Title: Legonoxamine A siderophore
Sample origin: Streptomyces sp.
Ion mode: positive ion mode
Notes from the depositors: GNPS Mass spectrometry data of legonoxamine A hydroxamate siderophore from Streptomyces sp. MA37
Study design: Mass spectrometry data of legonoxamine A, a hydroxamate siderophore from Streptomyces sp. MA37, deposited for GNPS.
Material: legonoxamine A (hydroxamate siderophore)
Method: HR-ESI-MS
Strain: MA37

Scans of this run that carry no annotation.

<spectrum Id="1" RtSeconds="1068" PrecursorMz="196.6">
<masses>196.7 55.3 73.6 196.7 196.6 73.6 196.6 87.4 196.7 83.0 196.5 196.7 147.7 183.2</masses>
<heights>10000 4924 3452 2927 2905 2637 2637 2238 2238 1606 1133 1111 1001 987</heights>
</spectrum>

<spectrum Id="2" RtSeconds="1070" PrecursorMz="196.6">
<masses>196.7 55.3 73.6 196.7 196.6 83.0 87.4 183.4 196.5 193.9 60.1 163.8 67.9</masses>
<heights>10000 5259 4758 2771 2512 2054 1606 1293 1049 769 696 670 619</heights>
</spectrum>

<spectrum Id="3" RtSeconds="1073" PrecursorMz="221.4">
<masses>221.4 202.0 196.6 73.6 202.1 202.0 196.7 196.6 196.6 73.6 87.4 83.0 196.7 73.6</masses>
<heights>10000 5596 3228 1641 1602 1495 1119 1010 843 655 565 534 498 408</heights>
</spectrum>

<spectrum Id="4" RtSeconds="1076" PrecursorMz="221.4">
<masses>221.3 202.1 196.7 73.6 196.7 87.4 83.0 183.4 78.2 161.0 104.1 130.9 96.1 89.9</masses>
<heights>10000 5723 3345 1655 1042 804 550 489 291 258 244 233 224 221</heights>
</spectrum>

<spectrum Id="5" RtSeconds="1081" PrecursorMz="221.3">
<masses>221.3 202.1 196.6 73.6 202.0 202.1 196.6 196.7 87.4 83.0 182.8 68.3 106.8 67.1</masses>
<heights>10000 5703 3157 1549 1486 1433 1072 1014 775 665 281 264 264 258</heights>
</spectrum>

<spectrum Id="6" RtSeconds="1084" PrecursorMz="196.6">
<masses>196.6 55.3 73.6 196.6 196.7 196.6 196.7 87.4 83.0 196.6 196.7 73.6 78.5 85.0</masses>
<heights>10000 4846 4604 3137 2908 2263 1914 1891 1862 1292 1224 979 947 881</heights>
</spectrum>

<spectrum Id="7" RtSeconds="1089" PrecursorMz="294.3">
<masses>221.4 202.1 294.4 196.7 202.0 202.1 196.6 73.6 196.7 73.6 83.0 196.6 73.6 87.4</masses>
<heights>10000 5605 3601 3254 1730 1638 1033 1005 959 854 729 729 587 570</heights>
</spectrum>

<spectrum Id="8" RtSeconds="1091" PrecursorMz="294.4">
<masses>221.4 202.1 294.4 196.7 73.6 196.7 196.6 87.4 83.0 183.4 70.9 116.5 246.9 97.3</masses>
<heights>10000 5605 4341 3220 1588 1020 884 611 426 345 269 267 257 256</heights>
</spectrum>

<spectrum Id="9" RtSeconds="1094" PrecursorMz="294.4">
<masses>221.4 202.1 196.6 294.3 294.4 202.1 202.0 73.6 196.7 196.6 196.6 87.4 294.2 83.0</masses>
<heights>10000 5679 3230 3057 3047 1503 1498 1327 1029 854 739 657 648 638</heights>
</spectrum>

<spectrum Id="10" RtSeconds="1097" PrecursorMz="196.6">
<masses>196.6 55.3 73.6 196.6 196.7 196.6 83.0 87.4 196.7 73.6 78.9 196.5 131.4 87.4</masses>
<heights>10000 4744 4290 2705 2666 2549 2344 1980 1969 1740 991 954 953 842</heights>
</spectrum>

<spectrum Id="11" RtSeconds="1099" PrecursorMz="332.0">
<masses>221.4 202.1 294.3 196.6 332.0 202.0 202.1 196.7 196.6 294.4 87.4 196.6 294.3 294.3</masses>
<heights>10000 5732 4709 3262 1788 1595 1533 1204 981 785 738 710 690 684</heights>
</spectrum>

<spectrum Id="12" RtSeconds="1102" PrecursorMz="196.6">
<masses>196.7 55.3 73.6 196.6 196.7 196.6 87.4 83.0 196.7 196.5 73.6 87.4 196.8 54.7</masses>
<heights>10000 4890 4556 3599 3389 2377 2322 1947 1411 1233 1130 1083 1077 873</heights>
</spectrum>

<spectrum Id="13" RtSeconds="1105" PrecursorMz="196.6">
<masses>196.7 55.3 73.6 196.6 196.6 87.4 196.7 196.7 73.6 83.0 73.6 196.6 153.7 103.6</masses>
<heights>10000 5171 4580 3118 2698 2495 2405 2072 1569 1476 1137 842 812 809</heights>
</spectrum>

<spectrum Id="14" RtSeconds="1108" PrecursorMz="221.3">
<masses>221.3 202.1 196.6 202.0 73.6 196.6 196.7 87.4 83.0 196.9 183.4 52.0 138.0 70.9</masses>
<heights>10000 5674 3335 1603 1587 1129 979 677 625 348 324 312 282 281</heights>
</spectrum>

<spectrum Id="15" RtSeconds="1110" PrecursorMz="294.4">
<masses>221.3 202.1 294.3 196.7 73.6 202.0 202.1 196.7 196.6 196.6 87.4 196.7 83.0 196.6</masses>
<heights>10000 5640 4792 3284 1613 1521 1423 939 938 781 677 658 590 359</heights>
</spectrum>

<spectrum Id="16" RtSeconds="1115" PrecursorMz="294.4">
<masses>221.3 202.1 294.4 196.7 202.0 73.6 202.1 196.6 196.6 196.7 87.4 196.7 83.0 294.3</masses>
<heights>10000 5654 4622 3223 1487 1467 1331 1013 850 801 795 652 473 364</heights>
</spectrum>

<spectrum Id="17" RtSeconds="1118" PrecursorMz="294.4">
<masses>221.3 202.1 294.4 196.7 73.6 196.6 196.7 87.4 83.0 221.3 256.4 294.3 107.3 179.8</masses>
<heights>10000 5732 4927 3269 1752 939 802 654 455 359 287 269 267 239</heights>
</spectrum>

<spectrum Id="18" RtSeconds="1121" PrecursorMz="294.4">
<masses>221.4 202.1 294.4 196.7 73.6 202.1 202.0 196.7 196.6 196.6 196.7 87.4 83.0 294.4</masses>
<heights>10000 5640 4871 3179 1705 1514 1414 903 872 824 677 630 571 403</heights>
</spectrum>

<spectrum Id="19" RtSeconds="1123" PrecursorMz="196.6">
<masses>196.7 55.3 73.6 196.7 196.6 196.6 196.7 83.0 87.4 87.4 183.5 87.4 196.6 196.8</masses>
<heights>10000 5225 4976 3140 3035 2566 1816 1809 1674 1215 1140 1097 1089 969</heights>
</spectrum>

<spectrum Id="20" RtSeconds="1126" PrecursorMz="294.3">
<masses>221.4 202.1 294.3 196.6 202.1 73.6 196.7 196.6 87.4 83.0 183.5 183.1 89.9 208.9</masses>
<heights>10000 5552 4778 3113 1605 1576 981 980 656 609 416 287 270 266</heights>
</spectrum>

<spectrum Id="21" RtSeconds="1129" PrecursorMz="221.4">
<masses>221.4 202.1 196.6 202.1 202.0 73.6 196.6 196.7 73.6 196.6 83.0 87.4 196.7 73.6</masses>
<heights>10000 5732 3225 1729 1549 1055 1046 1045 998 872 608 596 532 490</heights>
</spectrum>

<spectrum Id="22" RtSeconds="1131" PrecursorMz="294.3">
<masses>221.4 202.1 294.3 196.7 202.0 73.6 196.7 196.6 87.4 83.0 206.9 201.0 143.5 130.9</masses>
<heights>10000 5679 4351 3196 1543 1344 984 848 695 437 258 250 248 245</heights>
</spectrum>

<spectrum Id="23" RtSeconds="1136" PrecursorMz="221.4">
<masses>221.4 202.1 196.7 202.0 73.6 196.7 196.6 87.4 83.0 183.5 60.5 128.1 200.8 89.9</masses>
<heights>10000 5649 3213 1476 1283 984 963 611 559 378 296 268 240 229</heights>
</spectrum>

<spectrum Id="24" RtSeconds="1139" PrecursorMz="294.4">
<masses>221.4 202.1 294.4 196.6 73.6 196.7 196.6 87.4 83.0 183.5 249.7 227.9 137.9 222.0</masses>
<heights>10000 5801 4771 3311 1368 1091 1013 701 584 576 303 228 223 208</heights>
</spectrum>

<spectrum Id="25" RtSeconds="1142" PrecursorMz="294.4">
<masses>221.4 202.1 294.3 196.7 73.6 196.7 196.6 87.4 83.0 175.3 183.0 85.0 94.2 212.9</masses>
<heights>10000 5669 4978 3188 1459 1239 984 652 293 275 271 261 251 247</heights>
</spectrum>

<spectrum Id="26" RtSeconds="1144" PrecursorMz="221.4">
<masses>221.4 202.1 196.7 202.0 73.6 196.6 196.7 87.4 83.0 183.4 64.7 93.0 111.0 63.9</masses>
<heights>10000 5615 3247 1479 1407 980 883 607 545 353 278 251 249 238</heights>
</spectrum>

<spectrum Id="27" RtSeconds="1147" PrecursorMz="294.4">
<masses>221.4 202.1 294.3 196.7 73.6 196.6 196.7 87.4 83.0 87.4 89.9 249.7 218.5 250.5</masses>
<heights>10000 5791 4702 3328 1503 991 955 602 568 440 352 331 306 279</heights>
</spectrum>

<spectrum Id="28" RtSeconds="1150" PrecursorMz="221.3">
<masses>221.3 202.1 196.7 73.6 202.1 202.0 196.6 196.7 196.6 83.0 196.7 87.4 87.4 221.4</masses>
<heights>10000 5605 3303 1592 1512 1499 1066 1030 770 743 709 544 425 360</heights>
</spectrum>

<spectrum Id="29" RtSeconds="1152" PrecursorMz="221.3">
<masses>221.3 202.1 196.6 73.6 202.1 202.0 196.6 196.7 87.4 83.0 87.4 183.4 183.8 53.2</masses>
<heights>10000 5527 3499 1674 1613 1324 971 869 729 637 308 300 297 292</heights>
</spectrum>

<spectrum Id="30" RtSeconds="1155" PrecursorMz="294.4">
<masses>221.3 202.1 294.3 196.6 202.1 73.6 196.7 196.6 87.4 83.0 89.9 269.3 183.5 110.9</masses>
<heights>10000 5605 4734 3257 1586 1505 1033 1006 605 458 288 278 276 268</heights>
</spectrum>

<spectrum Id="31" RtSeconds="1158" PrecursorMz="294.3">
<masses>221.3 202.1 294.3 196.7 202.0 202.1 73.6 196.7 196.6 87.4 83.0 183.5 229.5 263.1</masses>
<heights>10000 5796 4807 3276 1541 1469 1335 1071 959 650 516 378 278 268</heights>
</spectrum>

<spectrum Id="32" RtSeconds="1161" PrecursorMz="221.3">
<masses>221.3 202.1 196.6 202.1 202.0 73.6 196.7 196.6 87.4 73.6 196.6 83.0 196.7 196.7</masses>
<heights>10000 5840 3340 1602 1494 1316 1060 1055 853 847 611 517 502 340</heights>
</spectrum>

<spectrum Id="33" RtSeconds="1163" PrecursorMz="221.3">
<masses>221.3 202.1 196.7 202.0 73.6 202.1 196.6 196.7 196.6 87.4 83.0 73.6 196.7 202.1</masses>
<heights>10000 5791 3223 1650 1488 1476 994 934 746 727 563 509 417 407</heights>
</spectrum>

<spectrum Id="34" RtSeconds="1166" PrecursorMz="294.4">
<masses>221.3 202.1 294.3 196.6 73.6 202.0 196.7 196.6 83.0 87.4 183.5 294.2 240.7 160.4</masses>
<heights>10000 5615 4800 3398 1595 1422 1050 939 626 608 311 301 299 263</heights>
</spectrum>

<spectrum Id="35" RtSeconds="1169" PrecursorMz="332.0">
<masses>221.3 202.1 294.4 196.7 332.0 202.0 196.7 196.6 87.4 83.0 312.2 319.0 136.3 212.0</masses>
<heights>10000 5835 4666 3284 1880 1586 1049 964 710 652 448 289 277 248</heights>
</spectrum>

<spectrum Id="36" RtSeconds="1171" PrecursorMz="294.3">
<masses>221.3 202.1 294.3 196.7 202.1 202.0 196.7 196.6 196.6 87.4 196.7 83.0 87.4 221.3</masses>
<heights>10000 5552 4060 3169 1733 1489 1104 1072 971 734 634 567 335 302</heights>
</spectrum>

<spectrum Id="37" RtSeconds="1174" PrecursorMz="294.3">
<masses>221.3 202.1 294.3 196.7 73.6 202.1 202.0 196.7 196.6 196.6 87.4 196.7 83.0 294.3</masses>
<heights>10000 5801 4983 3159 1580 1552 1470 1130 1063 748 649 474 466 406</heights>
</spectrum>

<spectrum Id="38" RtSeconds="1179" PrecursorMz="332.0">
<masses>221.3 202.1 294.3 196.6 332.0 202.0 202.1 196.7 196.6 196.6 87.4 294.4 83.0 196.7</masses>
<heights>10000 5571 4880 3198 1698 1538 1396 1070 952 836 592 542 533 437</heights>
</spectrum>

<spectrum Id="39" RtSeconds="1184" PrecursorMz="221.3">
<masses>221.3 202.1 196.7 73.6 202.0 202.1 196.7 196.6 196.6 196.7 221.3 87.4 83.0 202.1</masses>
<heights>10000 5542 3098 1630 1511 1366 952 906 828 786 692 598 549 535</heights>
</spectrum>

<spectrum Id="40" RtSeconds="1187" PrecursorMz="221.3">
<masses>221.3 202.1 196.7 73.6 196.7 196.6 87.4 83.0 183.5 150.0 117.1 195.8 200.0 205.9</masses>
<heights>10000 5527 3252 1254 912 865 611 585 348 275 250 242 223 220</heights>
</spectrum>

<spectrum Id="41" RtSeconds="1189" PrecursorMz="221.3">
<masses>221.3 202.1 196.7 202.1 73.6 202.0 196.7 196.6 196.6 196.7 87.4 83.0 73.6 140.5</masses>
<heights>10000 5801 3491 1549 1543 1353 1092 842 825 628 624 554 363 340</heights>
</spectrum>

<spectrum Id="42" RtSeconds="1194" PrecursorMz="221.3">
<masses>221.3 202.1 196.7 73.6 196.6 196.7 87.4 83.0 152.8 119.9 205.9 112.0 93.9</masses>
<heights>10000 5776 3193 1044 928 746 667 598 365 264 226 204 199</heights>
</spectrum>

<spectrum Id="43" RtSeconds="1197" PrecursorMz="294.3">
<masses>221.3 202.1 294.3 196.7 202.0 73.6 196.7 196.6 87.4 83.0 182.7 294.4 183.3 280.1</masses>
<heights>10000 5474 4749 3196 1410 1320 914 825 734 567 330 318 309 251</heights>
</spectrum>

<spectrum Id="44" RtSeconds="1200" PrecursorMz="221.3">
<masses>221.3 202.1 196.7 202.1 202.0 73.6 196.6 196.7 196.6 73.6 196.7 83.0 87.4 196.7</masses>
<heights>10000 5527 3313 1682 1676 1354 1125 1074 694 640 581 556 516 395</heights>
</spectrum>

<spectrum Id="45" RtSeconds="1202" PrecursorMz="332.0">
<masses>221.3 202.1 294.3 196.7 332.0 202.0 196.6 196.7 87.4 83.0 312.2 87.4 183.5 114.8</masses>
<heights>10000 5640 4722 3413 2001 1597 1086 927 758 629 406 347 319 318</heights>
</spectrum>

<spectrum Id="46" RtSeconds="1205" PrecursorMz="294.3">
<masses>221.3 202.1 294.3 196.7 202.1 202.0 294.4 73.6 196.7 196.6 196.6 87.4 83.0 294.3</masses>
<heights>10000 5688 4316 3521 1549 1471 1389 1174 1089 779 750 699 676 517</heights>
</spectrum>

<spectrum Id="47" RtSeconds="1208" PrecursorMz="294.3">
<masses>221.3 202.1 294.3 196.7 73.6 202.0 202.1 196.6 196.7 196.6 87.4 294.3 83.0 196.7</masses>
<heights>10000 5742 4919 3328 1733 1704 1570 958 950 938 776 645 481 443</heights>
</spectrum>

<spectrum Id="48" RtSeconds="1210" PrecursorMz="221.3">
<masses>221.3 202.1 196.7 202.1 202.0 73.6 196.7 196.6 87.4 83.0 80.9 53.0 50.9 87.1</masses>
<heights>10000 5581 3218 1650 1534 1051 1003 880 629 509 247 238 237 236</heights>
</spectrum>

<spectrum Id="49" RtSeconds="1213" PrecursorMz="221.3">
<masses>221.3 202.1 196.6 202.1 202.0 73.6 196.6 196.7 87.4 83.0 183.5 87.4 195.9 114.9</masses>
<heights>10000 5767 3335 1416 1376 1155 1148 1130 577 488 350 342 296 270</heights>
</spectrum>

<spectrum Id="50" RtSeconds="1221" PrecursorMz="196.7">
<masses>196.7 73.6 55.3 196.7 196.6 196.7 196.6 87.4 83.0 196.5 196.7 196.8 196.6 111.0</masses>
<heights>10000 5264 5015 2964 2585 2404 2343 2050 1678 1405 1376 1061 975 908</heights>
</spectrum>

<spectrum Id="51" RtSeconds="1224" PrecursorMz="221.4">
<masses>221.3 202.1 196.7 73.6 202.1 202.0 196.7 196.6 196.6 87.4 83.0 196.6 196.7 201.7</masses>
<heights>10000 5903 3105 1560 1526 1511 891 865 778 675 656 656 634 376</heights>
</spectrum>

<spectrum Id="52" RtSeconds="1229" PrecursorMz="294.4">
<masses>221.4 202.1 294.3 196.7 294.3 202.1 202.0 73.6 294.3 196.6 196.7 73.6 87.4 196.6</masses>
<heights>10000 5562 3882 3208 1660 1578 1510 1272 1117 964 914 742 665 642</heights>
</spectrum>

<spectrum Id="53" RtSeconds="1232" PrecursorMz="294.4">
<masses>221.4 202.1 294.4 196.7 73.6 202.0 196.6 196.7 87.4 83.0 294.5 202.5 148.1 286.8</masses>
<heights>10000 5664 4673 3237 1564 1459 981 694 647 643 370 291 285 263</heights>
</spectrum>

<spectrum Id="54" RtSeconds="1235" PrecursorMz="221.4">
<masses>221.4 202.1 196.7 202.0 73.6 196.6 196.7 83.0 87.4 183.5 89.9 144.1 79.9 57.1</masses>
<heights>10000 5610 3208 1526 1151 920 786 701 657 349 272 238 235 231</heights>
</spectrum>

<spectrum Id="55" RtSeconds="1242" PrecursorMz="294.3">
<masses>221.4 202.1 294.3 196.7 202.0 196.7 196.6 87.4 83.0 183.5 97.3 88.9 269.0 157.8</masses>
<heights>10000 5684 4304 3274 1693 978 916 673 562 355 275 269 251 250</heights>
</spectrum>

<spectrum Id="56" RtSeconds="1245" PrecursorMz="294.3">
<masses>221.4 202.1 294.3 196.7 73.6 196.7 87.4 83.0 196.5 87.4 144.6 273.9 110.1</masses>
<heights>10000 5513 4634 3035 1473 901 634 551 423 409 305 236 226</heights>
</spectrum>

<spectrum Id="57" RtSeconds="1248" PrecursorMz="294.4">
<masses>221.4 202.1 294.4 196.7 202.0 202.1 73.6 196.7 196.6 87.4 83.0 75.9 268.9 80.0</masses>
<heights>10000 5562 4294 3296 1687 1387 1379 1208 855 627 519 260 256 241</heights>
</spectrum>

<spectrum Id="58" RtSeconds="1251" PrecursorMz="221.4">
<masses>221.4 202.1 196.7 202.1 202.0 196.6 73.6 196.7 73.6 196.6 83.0 196.7 87.4 87.4</masses>
<heights>10000 5576 3403 1656 1621 1057 994 943 770 707 642 642 576 526</heights>
</spectrum>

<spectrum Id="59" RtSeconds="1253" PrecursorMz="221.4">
<masses>221.4 202.1 196.7 202.0 73.6 202.1 196.7 196.6 196.6 87.4 196.7 196.7 83.0 87.4</masses>
<heights>10000 5552 3242 1628 1617 1526 1294 1020 676 620 586 569 558 375</heights>
</spectrum>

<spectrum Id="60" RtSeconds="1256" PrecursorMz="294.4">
<masses>221.4 202.1 294.4 196.7 196.7 196.6 87.4 83.0 181.0 183.3 183.6 140.4 164.0 162.2</masses>
<heights>10000 5552 4417 3235 931 840 554 475 343 310 297 293 256 240</heights>
</spectrum>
